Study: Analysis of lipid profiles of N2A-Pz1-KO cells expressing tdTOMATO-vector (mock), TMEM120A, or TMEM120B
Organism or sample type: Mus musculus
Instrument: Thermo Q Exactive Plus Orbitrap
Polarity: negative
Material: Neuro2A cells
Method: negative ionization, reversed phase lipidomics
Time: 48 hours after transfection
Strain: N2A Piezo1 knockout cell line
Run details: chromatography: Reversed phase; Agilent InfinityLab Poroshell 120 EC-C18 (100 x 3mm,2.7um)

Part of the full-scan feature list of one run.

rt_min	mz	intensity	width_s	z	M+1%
11.10	437.2221	6.9e4	10	-	-
11.10	408.2678	6.4e4	11	-	-
11.11	279.3831	2.8e5	6	-	-
11.11	505.2545	2.3e5	14	-	-
11.11	766.4901	1.4e5	11	1	71
11.11	279.2501	1.3e5	10	-	-
11.11	325.2382	1.3e5	9	-	-
11.11	455.2609	1.3e5	10	-	-
11.11	388.2105	1.3e5	15	-	-
11.11	454.2644	1.1e5	13	-	-
11.11	339.1884	9.8e4	12	-	-
11.11	452.3043	6.8e4	11	-	-
11.11	397.2213	6.0e4	8	-	-
11.13	606.3773	3.1e5	13	1	29
11.13	279.2176	1.7e5	11	-	-
11.13	389.2364	1.6e5	12	-	-
11.13	399.2731	1.3e5	8	-	-
11.13	453.3006	1.1e5	11	-	-
11.13	424.2549	9.5e4	10	-	-
11.13	501.1975	9.2e4	13	-	-
11.13	410.3274	7.5e4	5	-	-
11.13	631.2455	6.8e4	13	-	-
11.13	456.2598	6.5e4	11	-	-
11.13	628.3597	6.0e4	8	-	-
11.13	593.2297	5.8e4	8	-	-
11.14	525.2419	5.9e5	15	-	-
11.14	607.2450	2.4e5	17	-	-
11.14	429.2235	1.5e5	12	-	-
11.14	317.2064	7.3e4	9	-	-
11.14	528.2163	7.3e4	6	-	-
11.14	547.4729	6.8e4	4	-	-
11.14	208.9909	6.7e4	7	-	-
11.14	429.3221	6.6e4	10	-	-
11.14	218.0338	6.6e4	8	-	-
11.14	207.0309	6.3e4	15	-	-
11.14	239.0339	5.6e4	15	-	-
11.14	213.1497	5.6e4	8	-	-
11.15	441.3221	2.5e5	8	1	32
11.15	396.2180	2.0e5	13	-	-
11.15	387.2532	7.6e4	7	-	-
11.15	459.2130	7.4e4	16	-	-
11.17	291.2329	4.5e5	9	1	20
11.17	447.3328	3.2e5	12	1	29
11.17	558.3566	1.7e5	15	1	34
11.17	689.2497	1.2e5	17	1	46
11.17	313.2206	1.1e5	9	-	-
11.17	341.2067	6.8e4	13	-	-
11.17	457.2565	5.9e4	5	-	-
11.17	299.2017	5.7e4	7	-	-
11.18	349.2360	1.3e5	13	1	33
11.18	461.3483	1.3e5	9	-	-
11.18	372.2612	6.6e4	11	-	-
11.19	242.1764	3.2e5	21	-	-
11.19	373.2575	1.5e5	15	-	-
11.19	809.5401	1.3e5	14	-	-
11.21	692.4137	7.2e4	12	-	-
11.22	927.5395	1.0e5	17	-	-
11.22	784.5276	7.1e4	12	-	-
11.24	435.2733	4.1e5	9	1	25
11.24	652.4196	1.8e5	13	1	42
11.25	285.0356	1.5e5	17	-	-
11.25	463.3641	1.1e5	8	-	-
11.25	864.5255	1.0e5	13	1	52
11.25	551.0320	7.4e4	10	-	-
11.26	411.2518	4.3e5	11	1	34
11.26	434.2768	2.1e5	8	-	-
11.26	449.0419	9.7e4	10	-	-
11.26	455.0136	7.9e4	8	-	-
11.26	206.0072	7.5e4	8	-	-
11.26	265.0484	6.9e4	10	-	-
11.26	306.0266	6.6e4	13	-	-
11.28	493.2548	1.3e5	7	1	25
11.28	291.0073	1.3e5	18	-	-
11.28	698.3644	1.2e5	7	1	35
11.28	299.0060	8.1e4	15	-	-
11.29	387.0262	4.6e5	13	-	-
11.29	469.0293	2.0e5	10	1	15
11.31	227.0542	2.7e5	3	1	9
11.31	792.5061	1.0e5	7	-	-
11.31	718.4290	8.1e4	8	-	-
11.31	575.2581	6.6e4	7	-	-
11.31	461.0147	6.3e4	9	-	-
11.32	636.4249	4.4e5	13	1	41
11.32	508.3408	3.0e5	14	-	-
11.32	389.2890	1.7e5	8	1	17
11.32	387.2731	1.1e5	7	-	-
11.32	669.4580	6.3e4	4	-	-
11.33	481.2547	1.8e5	3	-	-
11.33	250.1451	1.8e5	8	-	-
11.33	441.2032	1.3e5	11	-	-
11.33	388.2924	9.6e4	7	-	-
11.33	507.3689	8.8e4	3	-	-
11.33	433.3324	8.0e4	9	-	-
11.33	706.4678	7.7e4	9	-	-
11.35	481.3321	5.0e5	9	-	-
11.35	359.2647	4.3e5	13	-	-
11.35	680.4522	2.9e5	15	-	-
11.35	411.2731	1.8e5	3	-	-
11.36	535.4728	4.6e5	10	1	44
11.36	365.2672	1.6e5	8	-	-
11.38	393.2678	4.3e5	13	-	-
11.38	491.3588	3.8e5	12	-	-
11.38	341.2697	2.1e5	13	-	-
11.38	780.4700	1.8e5	6	-	-
11.39	220.0267	5.1e5	3	-	-
11.39	893.6831	4.0e5	12	1	63
11.39	535.4615	3.9e5	11	-	-
11.39	316.2575	3.5e5	12	-	-
11.39	474.2712	3.3e5	13	-	-
11.39	429.2679	3.2e5	7	-	-
11.39	431.3371	2.7e5	15	-	-
11.39	435.2130	2.4e5	10	-	-
11.39	413.2221	2.4e5	15	-	-
11.39	431.2678	1.8e5	5	-	-
11.40	221.0232	4.4e5	11	-	-
11.40	216.0383	3.7e5	7	-	-
11.40	625.4834	3.3e5	8	-	-
11.40	354.2132	2.6e5	8	-	-
11.40	539.5045	1.6e5	5	-	-
11.42	432.2599	6.0e5	6	-	-
11.42	614.5449	5.2e5	10	-	-
11.42	975.6869	3.8e5	7	-	-
11.42	617.3631	3.0e5	12	-	-
11.42	490.8917	2.5e5	12	-	-
11.42	624.4873	2.4e5	7	-	-
11.42	475.2678	1.7e5	9	-	-
11.43	433.2563	4.8e5	10	-	-
11.43	258.2398	4.4e5	11	-	-
11.43	768.5419	3.5e5	6	-	-
11.43	811.6791	3.4e5	11	1	72
11.43	306.0449	2.9e5	11	-	-
11.43	305.0486	2.8e5	6	-	-
11.43	254.9737	2.5e5	10	-	-
11.43	313.1915	2.2e5	19	-	-
11.43	535.3430	1.9e5	11	-	-
11.43	698.3635	1.9e5	8	-	-
11.43	312.1721	1.5e5	12	-	-
11.44	323.2202	4.0e5	14	-	-
11.44	256.1057	3.9e5	11	-	-
11.44	256.3659	3.6e5	12	-	-
11.44	409.2435	2.3e5	13	-	-
11.44	861.4707	2.3e5	11	-	-
11.46	291.2096	5.9e5	8	-	-
11.46	365.2364	5.6e5	13	-	-
11.46	234.0260	3.0e5	11	-	-
11.46	260.0452	2.5e5	12	-	-
11.46	430.8706	2.5e5	21	-	-
11.46	233.1548	2.0e5	11	-	-
11.47	779.4668	4.8e5	12	-	-
11.47	395.2278	3.8e5	14	-	-
11.47	301.2384	3.3e5	10	-	-
11.47	257.2421	3.0e5	12	-	-
11.47	536.3626	2.9e5	8	-	-
11.47	395.1947	2.6e5	13	-	-
11.47	403.3044	2.5e5	16	-	-
11.47	393.2775	2.3e5	9	-	-
11.49	661.4387	3.8e5	9	1	61
11.49	583.2451	3.7e5	14	-	-
11.49	488.8946	1.7e5	28	-	-
11.49	326.1876	1.6e5	16	-	-
11.50	361.2639	5.8e5	8	-	-
11.50	698.4661	4.4e5	12	-	-
11.50	340.2104	3.7e5	16	-	-
11.50	317.2576	2.9e5	9	-	-
11.51	463.0118	3.2e5	52	-	-
11.51	255.2498	2.7e5	7	-	-
11.51	333.2454	2.6e5	13	-	-
11.53	399.2515	5.0e5	17	-	-
11.53	401.3385	2.2e5	12	-	-
11.53	422.2135	1.9e5	7	-	-
11.53	957.5235	1.5e5	11	-	-
11.54	611.5732	1.9e5	6	-	-
11.54	417.3029	1.9e5	4	-	-
11.54	764.4746	1.7e5	14	-	-
11.55	351.1861	5.4e5	9	-	-
11.55	723.4777	3.8e5	7	1	68
11.55	544.5322	1.9e5	4	-	-
11.55	665.4739	1.6e5	9	-	-
11.57	411.2731	5.3e5	13	-	-
11.57	281.2355	4.2e5	8	-	-
11.57	287.2858	3.7e5	12	-	-
11.57	561.4889	2.9e5	19	1	52
11.57	583.4708	2.7e5	7	-	-
11.57	284.2569	2.4e5	8	-	-
11.57	401.2364	1.6e5	12	-	-
11.57	346.2650	1.6e5	15	-	-
11.57	642.3753	9.8e4	12	-	-
11.58	317.2251	5.7e5	12	-	-
11.58	596.4296	2.3e5	5	-	-
11.58	467.0059	1.8e5	33	-	-
11.58	945.7166	1.7e5	7	-	-
11.58	1027.7178	1.2e5	8	-	-
11.58	478.2938	1.0e5	21	-	-
11.59	560.3722	5.6e5	15	-	-
11.59	410.2766	3.0e5	14	1	33
11.59	639.5570	2.9e5	8	1	56
11.59	421.2102	2.4e5	15	-	-
11.59	294.2518	2.2e5	11	-	-
11.59	250.9763	1.7e5	12	-	-
11.59	426.8766	1.6e5	9	-	-
11.61	587.5042	5.7e5	9	1	27
11.61	425.2673	4.8e5	13	-	-
11.61	353.1832	2.4e5	12	-	-
11.61	655.4213	2.2e5	10	1	61
11.61	769.5456	1.3e5	7	-	-
11.61	213.1861	1.3e5	19	-	-
11.61	428.3238	9.3e4	15	-	-
11.62	443.3378	5.0e5	12	1	30
11.62	282.2436	4.6e5	11	-	-
11.62	421.2434	4.3e5	13	-	-
11.62	359.2605	3.5e5	4	-	-
11.62	370.2956	3.5e5	11	-	-
11.62	609.4868	3.1e5	7	1	46
11.62	403.2852	2.6e5	4	-	-
11.62	288.0304	2.2e5	11	-	-
11.62	971.7311	1.9e5	8	-	-
11.62	456.2800	1.9e5	13	-	-
11.62	1056.5398	1.8e5	8	-	-
11.62	319.2222	1.7e5	12	-	-
11.62	836.5696	1.6e5	12	-	-
11.62	946.7194	1.5e5	6	-	-
11.62	439.2379	1.3e5	7	-	-
11.64	355.2641	5.4e5	10	1	25
11.64	749.4953	4.7e5	10	1	58
11.64	282.2597	4.2e5	11	-	-
11.64	831.4973	3.0e5	7	-	-
11.64	528.2609	2.5e5	12	-	-
11.64	889.7271	2.2e5	5	1	71
11.64	282.2413	2.1e5	11	-	-
11.64	561.3757	2.1e5	21	-	-
11.64	419.2834	2.0e5	12	-	-
11.64	277.1813	1.8e5	12	-	-
11.64	637.5888	1.7e5	9	-	-
11.64	415.2653	1.5e5	9	-	-
11.64	341.2041	1.5e5	11	-	-
11.64	863.7125	1.5e5	7	-	-
11.64	496.4370	1.5e5	7	-	-
11.64	297.2431	1.3e5	5	-	-
11.64	433.0449	1.2e5	6	-	-
11.65	379.2255	3.3e5	12	1	27
11.65	350.3101	1.4e5	7	-	-
11.65	345.2815	9.9e4	8	-	-
11.66	391.2521	4.3e5	13	1	25
11.66	401.2888	3.2e5	11	-	-
11.66	371.3277	2.5e5	8	-	-
11.66	448.2292	2.3e5	13	-	-
11.66	461.0148	1.9e5	38	-	-
11.66	673.6002	1.8e5	9	-	-
11.66	467.2438	1.3e5	7	-	-
11.66	508.2734	1.2e5	8	-	-
11.66	472.4370	1.0e5	9	-	-
11.68	281.0968	5.3e5	8	-	-
11.68	281.2618	4.4e5	10	-	-
11.68	453.3352	3.2e5	9	1	19
11.68	429.3697	3.1e5	12	-	-
11.68	349.2359	2.8e5	15	-	-
11.68	587.4929	2.2e5	10	-	-
11.68	327.2541	2.0e5	11	-	-
11.68	327.2904	1.8e5	7	-	-
11.68	551.5041	1.6e5	7	-	-
11.68	373.2749	1.4e5	20	-	-
11.68	534.0000	1.2e5	7	-	-
11.68	461.2287	1.2e5	10	-	-
11.68	1149.6923	8.5e4	7	-	-
11.68	430.0540	7.0e4	14	-	-
11.69	339.2071	4.0e5	15	-	-
11.69	385.2806	3.9e5	12	1	33
11.69	281.1989	2.0e5	8	-	-
11.69	431.2390	1.2e5	13	-	-
11.69	400.2924	1.2e5	7	-	-
11.69	220.9907	1.1e5	39	-	-
11.69	350.2392	1.1e5	7	-	-
11.69	394.3171	1.1e5	5	-	-
11.69	454.3199	1.0e5	9	-	-
11.69	613.5205	1.0e5	9	-	-
11.69	252.0017	9.4e4	22	-	-
11.69	832.5002	9.2e4	7	-	-
11.69	610.2646	8.7e4	10	-	-
11.69	925.5233	8.2e4	5	-	-
11.69	422.2469	8.1e4	8	-	-
11.69	573.4865	6.6e4	12	-	-
11.69	427.3216	6.4e4	10	-	-
11.70	834.3050	4.9e5	20	1	39
11.70	630.3754	3.2e5	12	-	-
11.70	474.3622	2.6e5	10	-	-
11.70	201.0256	2.1e5	40	-	-
11.70	435.2591	1.7e5	13	-	-
11.70	503.2132	1.5e5	7	-	-
11.70	589.2734	1.2e5	10	-	-
11.70	494.3614	1.1e5	8	-	-
11.70	239.0598	1.0e5	9	-	-
11.70	506.3248	9.5e4	6	-	-
11.70	691.2654	9.1e4	12	-	-
11.70	610.3998	8.1e4	14	-	-
11.70	409.2573	7.8e4	5	-	-
11.72	366.2260	4.9e5	14	1	29
11.72	413.2673	3.9e5	13	1	34
11.72	427.0537	2.3e5	31	-	-
11.72	635.5021	1.0e5	8	-	-
11.72	717.4722	1.0e5	7	-	-
11.72	207.0309	9.1e4	8	-	-
11.72	229.9696	8.1e4	8	-	-
11.72	477.3604	5.8e4	8	-	-
11.73	437.2888	2.7e5	11	-	-
11.73	507.2701	2.5e5	17	-	-
11.73	403.2642	2.4e5	12	-	-
11.73	429.3201	1.6e5	14	-	-
11.73	539.3949	1.1e5	12	-	-
11.73	495.2705	9.7e4	10	-	-
11.73	255.3634	7.8e4	13	-	-
11.73	384.2611	6.4e4	8	-	-
11.75	810.5522	3.1e5	13	1	69
11.75	281.4006	2.9e5	9	-	-
11.75	436.2923	1.6e5	10	-	-
11.75	353.3059	1.5e5	4	-	-
11.75	892.5559	8.4e4	7	-	-
11.75	252.9982	8.1e4	27	-	-
11.75	255.2444	6.3e4	11	-	-
11.75	504.2166	6.0e4	4	-	-
11.75	233.0298	5.9e4	26	-	-
11.75	473.2828	5.8e4	7	-	-
11.76	609.2612	2.5e5	18	-	-
11.76	595.3977	1.3e5	8	-	-
11.76	513.2418	8.9e4	12	-	-
11.77	429.0507	3.5e5	39	-	-
11.77	1016.7571	9.8e4	4	1	47
11.77	404.2677	7.9e4	13	-	-
11.77	293.1756	6.8e4	5	-	-
11.77	810.2606	6.6e4	6	-	-
11.77	238.0375	6.0e4	8	-	-
11.77	264.1606	6.0e4	25	-	-
11.77	385.3435	5.8e4	9	-	-
11.77	388.0296	5.7e4	25	-	-
11.79	223.0201	6.0e5	13	1	9
11.79	227.0541	2.5e5	9	1	13
11.79	877.5289	2.0e5	11	-	-
11.79	432.8678	5.9e4	16	-	-
11.79	503.3952	5.9e4	9	-	-
11.79	323.2204	5.7e4	24	-	-
11.80	958.5291	9.8e4	15	-	-
11.80	405.2235	7.8e4	16	-	-
11.82	319.2642	3.2e5	11	1	31
11.82	375.2732	3.2e5	13	-	-
11.82	443.2474	9.8e4	10	-	-
11.82	691.4571	6.6e4	13	-	-
11.82	483.2621	6.0e4	10	-	-
11.83	876.5255	3.5e5	12	-	-
11.83	374.2767	1.7e5	12	-	-
11.83	583.2453	1.2e5	28	1	39
11.83	373.0106	1.1e5	24	-	-
11.83	856.5382	6.9e4	12	-	-
11.83	665.2482	6.7e4	20	-	-
11.84	433.2549	2.3e5	8	1	19
11.84	502.2453	6.9e4	19	-	-
11.84	495.4417	5.9e4	13	-	-
11.86	791.4892	1.4e5	18	1	59
11.86	449.0418	1.3e5	21	-	-
11.86	465.4313	1.1e5	13	1	42
11.86	455.0135	6.6e4	24	-	-
11.86	497.1672	6.1e4	26	-	-
11.87	805.4894	1.2e5	14	-	-
11.87	355.2853	1.0e5	17	-	-
11.87	693.4729	8.9e4	11	-	-
11.87	469.3536	7.2e4	12	-	-
11.87	313.1916	6.4e4	23	-	-
11.87	481.2467	5.8e4	18	-	-
11.89	927.5397	8.5e4	26	-	-
11.89	376.2764	7.1e4	13	-	-
11.89	515.2577	7.0e4	13	-	-
11.89	563.2580	5.7e4	18	-	-
11.93	706.9011	5.9e5	10	2	82
11.93	1436.7921	2.2e5	9	1	73
11.93	931.5217	6.8e4	19	-	-
11.93	368.2854	6.6e4	11	-	-
11.93	714.8985	6.3e4	10	2	81
11.94	217.0031	4.3e5	31	-	-
11.94	471.2704	2.0e5	13	1	34
11.94	369.3011	1.7e5	13	1	30
11.94	866.5093	1.1e5	12	-	-
11.94	1253.2281	9.3e4	12	-	-
11.94	392.2419	7.7e4	12	-	-
11.96	638.4405	3.8e5	12	1	36
11.96	369.2819	2.0e5	12	-	-
11.96	720.4448	6.9e4	13	-	-
11.97	412.2925	3.3e5	12	1	28
11.97	403.2523	1.8e5	11	1	21
11.97	226.0578	1.5e5	28	-	-
11.97	255.2276	9.6e4	7	-	-
11.97	318.2538	8.2e4	13	-	-
11.97	1167.7029	6.0e4	9	1	73
11.97	500.9670	5.8e4	26	-	-
11.97	371.2775	5.8e4	13	-	-
11.98	591.4032	1.7e5	8	1	29
11.98	902.5411	1.5e5	14	1	60
11.98	1256.2046	9.6e4	9	-	-
11.98	553.2731	8.4e4	13	1	33
12.00	1233.7127	3.5e5	10	1	65
12.00	475.3641	2.4e5	12	1	26
12.00	708.4835	2.3e5	13	1	38
12.00	865.5060	1.8e5	15	-	-
